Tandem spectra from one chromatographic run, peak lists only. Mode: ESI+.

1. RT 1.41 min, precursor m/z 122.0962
- VERY STRONG (above 50% of base peak): 105.071 / 103.054 / 77.039
- STRONG (15-50%): 95.051 / 79.053
- MEDIUM (4-15%): 106.073 / 105.043 / 104.060 / 102.046 / 81.938 / 81.050 / 81.031 / 80.053 / 78.983

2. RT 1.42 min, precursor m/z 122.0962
- VERY STRONG (above 50% of base peak): 105.070 / 103.053 / 79.053 / 77.038
- STRONG (15-50%): 105.044
- MEDIUM (4-15%): 109.942 / 106.072 / 95.048 / 81.031 / 80.048 / 78.985 / 78.042
- WEAK (below 4%): 107.070 / 106.880

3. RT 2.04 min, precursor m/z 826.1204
- VERY STRONG (above 50% of base peak): 622.028
- STRONG (15-50%): 623.032 / 188.071
- MEDIUM (4-15%): 205.097 / 189.076 / 146.060

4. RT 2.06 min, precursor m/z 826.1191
- VERY STRONG (above 50% of base peak): 622.029
- STRONG (15-50%): 188.070
- MEDIUM (4-15%): 624.034 / 623.035 / 205.097 / 189.074
- WEAK (below 4%): 540.003 / 206.098

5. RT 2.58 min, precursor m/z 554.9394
- VERY STRONG (above 50% of base peak): 554.940 / 86.095
- STRONG (15-50%): 549.596 / 549.260 / 503.747 / 461.706 / 435.526 / 435.273 / 413.713 / 327.170 / 156.069 / 130.053 / 120.078 / 102.056

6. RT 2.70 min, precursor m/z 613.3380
- VERY STRONG (above 50% of base peak): 613.345 / 120.082
- STRONG (15-50%): 473.241 / 318.193 / 247.146 / 245.122 / 227.101 / 219.151 / 211.139 / 171.077 / 169.093 / 132.102 / 129.105 / 102.053

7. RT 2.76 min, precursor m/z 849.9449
- VERY STRONG (above 50% of base peak): 535.286 / 422.208
- STRONG (15-50%): 846.392 / 583.324 / 582.809 / 553.297 / 536.295 / 507.293 / 423.211 / 337.183 / 318.183 / 270.147 / 211.148
- MEDIUM (4-15%): 525.276

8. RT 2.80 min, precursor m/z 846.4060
- VERY STRONG (above 50% of base peak): 846.410 / 422.201
- STRONG (15-50%): 535.286 / 423.202 / 416.247 / 415.236 / 247.146 / 211.146 / 183.150
- MEDIUM (4-15%): 657.316 / 553.301 / 538.305 / 337.188 / 170.107

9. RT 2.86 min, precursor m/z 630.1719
- VERY STRONG (above 50% of base peak): 303.087
- STRONG (15-50%): 476.114 / 331.100 / 325.072
- MEDIUM (4-15%): 521.095 / 483.114 / 395.063 / 377.059 / 332.105 / 304.090 / 286.138 / 153.017 / 129.055 / 85.027

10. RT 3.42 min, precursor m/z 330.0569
- VERY STRONG (above 50% of base peak): 328.186 / 301.034 / 268.903 / 240.004 / 217.128 / 202.032 / 178.892 / 159.130 / 156.013 / 108.046
- STRONG (15-50%): 269.115 / 267.966 / 251.971 / 156.073

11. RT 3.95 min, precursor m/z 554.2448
- VERY STRONG (above 50% of base peak): 554.244
- MEDIUM (4-15%): 536.236 / 529.003 / 485.504 / 460.960 / 450.951 / 445.354 / 381.145 / 364.148 / 310.956 / 301.850 / 184.073 / 155.961 / 136.928

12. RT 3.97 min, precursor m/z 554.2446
- VERY STRONG (above 50% of base peak): 554.244
- STRONG (15-50%): 536.236
- MEDIUM (4-15%): 537.243
- WEAK (below 4%): 538.237 / 519.227 / 518.214 / 502.230 / 500.220 / 468.488 / 376.152 / 338.791 / 314.969 / 249.120 / 194.049

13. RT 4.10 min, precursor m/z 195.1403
- VERY STRONG (above 50% of base peak): 135.043 / 107.047
- STRONG (15-50%): 79.052 / 77.038
- MEDIUM (4-15%): 192.028 / 174.106 / 153.066 / 152.110 / 141.974 / 136.049 / 108.052 / 105.050 / 91.051 / 84.963

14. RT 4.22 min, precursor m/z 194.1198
- VERY STRONG (above 50% of base peak): 135.044
- STRONG (15-50%): 136.934 / 107.049
- MEDIUM (4-15%): 194.117 / 186.998 / 180.913 / 168.030 / 162.094 / 154.138 / 146.083 / 139.051 / 136.046 / 135.905 / 95.029

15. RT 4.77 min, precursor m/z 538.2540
- VERY STRONG (above 50% of base peak): 538.251
- STRONG (15-50%): 520.247
- MEDIUM (4-15%): 522.246 / 521.258 / 455.513 / 436.975 / 364.959 / 353.159 / 305.175 / 291.949 / 265.060 / 184.072 / 124.999 / 104.106

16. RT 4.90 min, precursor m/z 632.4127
- VERY STRONG (above 50% of base peak): 355.264
- STRONG (15-50%): 465.251 / 447.241 / 373.273 / 356.268
- MEDIUM (4-15%): 483.263 / 466.255 / 431.280 / 357.271 / 337.251
- WEAK (below 4%): 448.246 / 428.275 / 374.279 / 245.154

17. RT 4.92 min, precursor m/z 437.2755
- VERY STRONG (above 50% of base peak): 355.265
- STRONG (15-50%): 427.196 / 409.183
- MEDIUM (4-15%): 413.229 / 410.183 / 407.181 / 357.287 / 356.276 / 348.427 / 287.214 / 273.202 / 255.212 / 247.172 / 213.166

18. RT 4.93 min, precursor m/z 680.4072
- VERY STRONG (above 50% of base peak): 355.262
- STRONG (15-50%): 465.263 / 373.273 / 356.267
- MEDIUM (4-15%): 651.887 / 623.906 / 623.402 / 545.212 / 483.262 / 447.248 / 437.273 / 431.282 / 428.267 / 374.280

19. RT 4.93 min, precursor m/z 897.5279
- VERY STRONG (above 50% of base peak): 489.236
- STRONG (15-50%): 491.236 / 490.238
- MEDIUM (4-15%): 856.541 / 855.531 / 660.392 / 651.394 / 492.239 / 453.250 / 432.283 / 431.275 / 373.272 / 356.274
- WEAK (below 4%): 493.227

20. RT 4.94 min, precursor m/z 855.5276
- VERY STRONG (above 50% of base peak): 855.526 / 465.253 / 447.246
- STRONG (15-50%): 466.258
- MEDIUM (4-15%): 719.353 / 485.265 / 483.267 / 453.265 / 448.239 / 445.202 / 431.270 / 355.260 / 226.157 / 84.043

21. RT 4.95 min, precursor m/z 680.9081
- VERY STRONG (above 50% of base peak): 355.264
- STRONG (15-50%): 465.259 / 373.275 / 356.267
- MEDIUM (4-15%): 651.883 / 651.388 / 642.885 / 545.212 / 468.260 / 456.255 / 437.275 / 419.769 / 375.277 / 374.259

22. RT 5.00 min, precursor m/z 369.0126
- VERY STRONG (above 50% of base peak): 355.265
- STRONG (15-50%): 245.156 / 227.181 / 225.167 / 93.068
- MEDIUM (4-15%): 347.153 / 316.994 / 297.859 / 287.207 / 247.164 / 199.143 / 119.087 / 107.084 / 101.064

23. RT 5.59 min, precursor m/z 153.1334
- VERY STRONG (above 50% of base peak): 137.982 / 126.111 / 98.057 / 84.959
- STRONG (15-50%): 135.032 / 127.090 / 125.108 / 125.016 / 117.057 / 111.093 / 96.076

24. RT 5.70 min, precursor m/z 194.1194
- VERY STRONG (above 50% of base peak): 135.042
- STRONG (15-50%): 194.117 / 136.047 / 107.050
- MEDIUM (4-15%): 183.019 / 177.915 / 168.917 / 153.018 / 147.955 / 142.074 / 115.054 / 110.058 / 98.058 / 90.905

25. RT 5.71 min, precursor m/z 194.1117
- VERY STRONG (above 50% of base peak): 135.043 / 107.049
- STRONG (15-50%): 154.943
- MEDIUM (4-15%): 185.926 / 177.076 / 168.031 / 152.922 / 147.054 / 140.955 / 136.051 / 127.011 / 109.078 / 102.955 / 97.993

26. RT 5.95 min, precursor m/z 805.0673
- VERY STRONG (above 50% of base peak): 415.282
- STRONG (15-50%): 433.293 / 416.286
- MEDIUM (4-15%): 608.419 / 434.297 / 357.280
- WEAK (below 4%): 608.922 / 417.291

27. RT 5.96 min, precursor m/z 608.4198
- VERY STRONG (above 50% of base peak): 357.279
- STRONG (15-50%): 467.268 / 449.259 / 358.282
- MEDIUM (4-15%): 450.259 / 431.249 / 412.272 / 339.266 / 275.199
- WEAK (below 4%): 599.917 / 468.277 / 432.254 / 394.268 / 215.180

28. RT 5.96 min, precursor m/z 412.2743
- VERY STRONG (above 50% of base peak): 357.281
- STRONG (15-50%): 358.282
- MEDIUM (4-15%): 395.231 / 321.260 / 275.197 / 261.186 / 247.170 / 215.181 / 201.161 / 195.135 / 189.162 / 187.149 / 175.148 / 161.134

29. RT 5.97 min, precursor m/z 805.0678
- VERY STRONG (above 50% of base peak): 415.282
- STRONG (15-50%): 433.293 / 416.285
- MEDIUM (4-15%): 608.418 / 357.279
- WEAK (below 4%): 608.922 / 434.297 / 417.290 / 413.266 / 358.283

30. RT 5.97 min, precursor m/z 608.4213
- VERY STRONG (above 50% of base peak): 357.279
- STRONG (15-50%): 449.259 / 358.283
- MEDIUM (4-15%): 467.271 / 450.259 / 432.249 / 431.242 / 412.274 / 359.281
- WEAK (below 4%): 468.274 / 451.264 / 247.169 / 221.155 / 147.118

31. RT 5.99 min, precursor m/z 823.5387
- VERY STRONG (above 50% of base peak): 823.540
- STRONG (15-50%): 627.901 / 449.261 / 437.197 / 431.258
- MEDIUM (4-15%): 628.400 / 627.388 / 618.742 / 467.278 / 437.261 / 433.285 / 432.243 / 431.180 / 429.180

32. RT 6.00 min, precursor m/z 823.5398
- VERY STRONG (above 50% of base peak): 823.542 / 449.258
- STRONG (15-50%): 468.269 / 467.266 / 437.261 / 437.199 / 432.250 / 431.249 / 415.279
- MEDIUM (4-15%): 627.898 / 618.399 / 450.263 / 406.143 / 255.214

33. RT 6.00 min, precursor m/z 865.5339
- VERY STRONG (above 50% of base peak): 473.241
- STRONG (15-50%): 478.298 / 475.236 / 474.242 / 337.268
- MEDIUM (4-15%): 476.792 / 476.238 / 467.270 / 460.283 / 449.261 / 438.272 / 437.255 / 415.279 / 338.286

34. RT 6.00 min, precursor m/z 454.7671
- VERY STRONG (above 50% of base peak): 415.282
- STRONG (15-50%): 433.293 / 416.289 / 357.278
- MEDIUM (4-15%): 434.303 / 431.245 / 417.173 / 275.197 / 218.109 / 211.149 / 195.139 / 176.154 / 175.150 / 99.986

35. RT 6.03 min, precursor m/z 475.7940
- VERY STRONG (above 50% of base peak): 449.260 / 431.248 / 280.152 / 184.073
- STRONG (15-50%): 473.198 / 432.259 / 415.277 / 413.246 / 337.276 / 337.208 / 319.194 / 240.097 / 228.976 / 104.104

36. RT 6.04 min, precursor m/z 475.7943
- VERY STRONG (above 50% of base peak): 449.262 / 431.249 / 280.148
- STRONG (15-50%): 473.250 / 473.202 / 450.257 / 437.264 / 415.282 / 413.256 / 337.275 / 337.204 / 289.154 / 184.076 / 104.107

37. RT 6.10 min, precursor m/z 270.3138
- VERY STRONG (above 50% of base peak): 270.315
- STRONG (15-50%): 186.228 / 84.959
- MEDIUM (4-15%): 266.124 / 225.026 / 198.987 / 192.117 / 187.223 / 184.882 / 160.933 / 154.891 / 148.086 / 133.099 / 114.918

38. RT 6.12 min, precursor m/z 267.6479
- VERY STRONG (above 50% of base peak): 222.140 / 184.882 / 184.071 / 125.001 / 104.105
- STRONG (15-50%): 240.027 / 225.003 / 198.961 / 186.220 / 175.904 / 155.000 / 120.963 / 109.064 / 86.095

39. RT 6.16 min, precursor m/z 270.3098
- VERY STRONG (above 50% of base peak): 186.219
- STRONG (15-50%): 268.271 / 233.767 / 207.139 / 198.906 / 184.208 / 161.131 / 156.986 / 154.075 / 111.044 / 107.086 / 95.080 / 85.102 / 80.946

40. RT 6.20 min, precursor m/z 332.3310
- VERY STRONG (above 50% of base peak): 332.334 / 240.273 / 91.054
- STRONG (15-50%): 241.270
- MEDIUM (4-15%): 272.859 / 257.033 / 228.979 / 199.003 / 188.914 / 152.002 / 145.020 / 122.996 / 84.958
- WEAK (below 4%): 296.015

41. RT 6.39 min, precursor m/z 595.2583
- VERY STRONG (above 50% of base peak): 595.258
- STRONG (15-50%): 580.235
- MEDIUM (4-15%): 566.252 / 542.098 / 540.317 / 539.301 / 533.980 / 477.377 / 435.291 / 383.190 / 343.113 / 320.832 / 258.953 / 184.077

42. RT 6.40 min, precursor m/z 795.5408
- VERY STRONG (above 50% of base peak): 795.552
- STRONG (15-50%): 264.269
- MEDIUM (4-15%): 647.584 / 530.021 / 519.224 / 459.223 / 402.188 / 366.137 / 322.175 / 251.091 / 226.127 / 204.079 / 139.090 / 125.096

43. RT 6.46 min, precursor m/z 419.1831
- VERY STRONG (above 50% of base peak): 419.182
- STRONG (15-50%): 321.151 / 221.056
- MEDIUM (4-15%): 361.333 / 359.221 / 351.172 / 317.985 / 305.140 / 270.033 / 187.994 / 163.024 / 146.975 / 120.086 / 80.946

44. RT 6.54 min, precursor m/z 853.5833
- VERY STRONG (above 50% of base peak): 853.584
- STRONG (15-50%): 670.620
- MEDIUM (4-15%): 850.358 / 686.485 / 685.099 / 672.639 / 594.119 / 546.374 / 442.882 / 425.289 / 343.256 / 310.888 / 184.075 / 104.107

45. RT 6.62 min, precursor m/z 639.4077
- VERY STRONG (above 50% of base peak): 639.407 / 184.074
- STRONG (15-50%): 637.109 / 351.068 / 220.872 / 184.896
- MEDIUM (4-15%): 637.421 / 437.250 / 394.186 / 306.127 / 283.045 / 252.279 / 191.137 / 158.996

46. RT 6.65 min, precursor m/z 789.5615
- VERY STRONG (above 50% of base peak): 184.074
- STRONG (15-50%): 789.563
- MEDIUM (4-15%): 787.301 / 786.533 / 415.276 / 369.172 / 357.305 / 356.266 / 321.247 / 254.903 / 252.272 / 217.044 / 184.892 / 133.091

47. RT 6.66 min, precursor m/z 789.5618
- VERY STRONG (above 50% of base peak): 789.569 / 184.075
- MEDIUM (4-15%): 744.076 / 401.179 / 401.109 / 397.270 / 393.111 / 343.216 / 321.245 / 284.006 / 272.142 / 251.127 / 186.080 / 123.036

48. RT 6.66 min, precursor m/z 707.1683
- VERY STRONG (above 50% of base peak): 184.072
- STRONG (15-50%): 707.169
- MEDIUM (4-15%): 638.188 / 559.289 / 505.218 / 422.364 / 368.800 / 361.028 / 279.164 / 229.169 / 185.077 / 139.115 / 125.002 / 104.105

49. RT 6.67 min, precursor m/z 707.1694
- VERY STRONG (above 50% of base peak): 184.073
- STRONG (15-50%): 707.165 / 185.078
- MEDIUM (4-15%): 705.416 / 663.485 / 499.260 / 372.956 / 357.075 / 226.951 / 131.084 / 125.006 / 86.096 / 82.942 / 80.952

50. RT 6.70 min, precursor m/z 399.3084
- VERY STRONG (above 50% of base peak): 399.307
- STRONG (15-50%): 272.136 / 210.103 / 159.023 / 95.087
- MEDIUM (4-15%): 333.178 / 260.017 / 253.087 / 217.121 / 209.098 / 184.987 / 182.148 / 152.998 / 115.060

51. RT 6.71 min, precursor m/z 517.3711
- VERY STRONG (above 50% of base peak): 517.371
- MEDIUM (4-15%): 284.268 / 195.007 / 184.887 / 80.947
- WEAK (below 4%): 420.809 / 363.161 / 313.274 / 291.173 / 271.202 / 264.930 / 216.099 / 179.069 / 171.015

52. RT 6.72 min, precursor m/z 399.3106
- VERY STRONG (above 50% of base peak): 399.306
- STRONG (15-50%): 298.271
- MEDIUM (4-15%): 397.291 / 343.225 / 252.266 / 252.213 / 216.105 / 164.940 / 159.024 / 156.037 / 149.133 / 134.977 / 127.985 / 79.052

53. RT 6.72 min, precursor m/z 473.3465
- VERY STRONG (above 50% of base peak): 473.344
- STRONG (15-50%): 307.111 / 251.046
- MEDIUM (4-15%): 452.235 / 363.167 / 289.125 / 283.113 / 263.844 / 252.050 / 240.234 / 226.900 / 212.924 / 184.070 / 80.947

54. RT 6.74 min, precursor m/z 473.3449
- VERY STRONG (above 50% of base peak): 473.349 / 307.107 / 251.044
- STRONG (15-50%): 470.393 / 364.174 / 363.182 / 308.112 / 153.066
- MEDIUM (4-15%): 416.287 / 340.733 / 309.109 / 220.858 / 195.915 / 150.007

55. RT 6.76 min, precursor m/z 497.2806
- VERY STRONG (above 50% of base peak): 497.280 / 441.216
- STRONG (15-50%): 442.215 / 184.073
- MEDIUM (4-15%): 495.357 / 423.250 / 283.008 / 258.276 / 227.873 / 197.115 / 148.059 / 137.058 / 115.958 / 87.099

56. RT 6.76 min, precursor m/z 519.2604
- VERY STRONG (above 50% of base peak): 519.261
- STRONG (15-50%): 517.364 / 434.153 / 264.271 / 184.072
- MEDIUM (4-15%): 478.321 / 269.951 / 263.796 / 252.258 / 251.044 / 211.005 / 172.958 / 153.069 / 123.039

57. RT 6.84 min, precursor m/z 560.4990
- VERY STRONG (above 50% of base peak): 560.502
- MEDIUM (4-15%): 519.266 / 515.121 / 377.313 / 319.265 / 311.110 / 284.266 / 250.187 / 242.839 / 158.969 / 156.984 / 111.080 / 90.981 / 82.944

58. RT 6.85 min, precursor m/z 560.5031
- VERY STRONG (above 50% of base peak): 560.503
- MEDIUM (4-15%): 558.508 / 478.307 / 392.284 / 357.185 / 349.173 / 282.280 / 261.195 / 240.054 / 226.883 / 218.977 / 158.964 / 135.002 / 120.984

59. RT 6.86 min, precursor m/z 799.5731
- VERY STRONG (above 50% of base peak): 355.263 / 184.073
- STRONG (15-50%): 356.266
- MEDIUM (4-15%): 727.530 / 374.276 / 373.273 / 357.272 / 337.254
- WEAK (below 4%): 710.529 / 499.154 / 467.310 / 264.269 / 245.154 / 177.112

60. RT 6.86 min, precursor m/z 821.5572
- VERY STRONG (above 50% of base peak): 821.554 / 184.074
- MEDIUM (4-15%): 656.619 / 640.621 / 639.612 / 638.605 / 264.263 / 86.097
- WEAK (below 4%): 656.188 / 415.272 / 404.710 / 399.368 / 397.240 / 166.132

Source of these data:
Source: Parvimonas sp. oral taxon 110
MS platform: maXis
Strain: Parvimonas sp. F0139
Method: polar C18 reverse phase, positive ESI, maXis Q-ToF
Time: 72 h anaerobic incubation
Medium: fecal culture medium with bile salts
Extract: methanol
Material: bacterial culture
Dataset: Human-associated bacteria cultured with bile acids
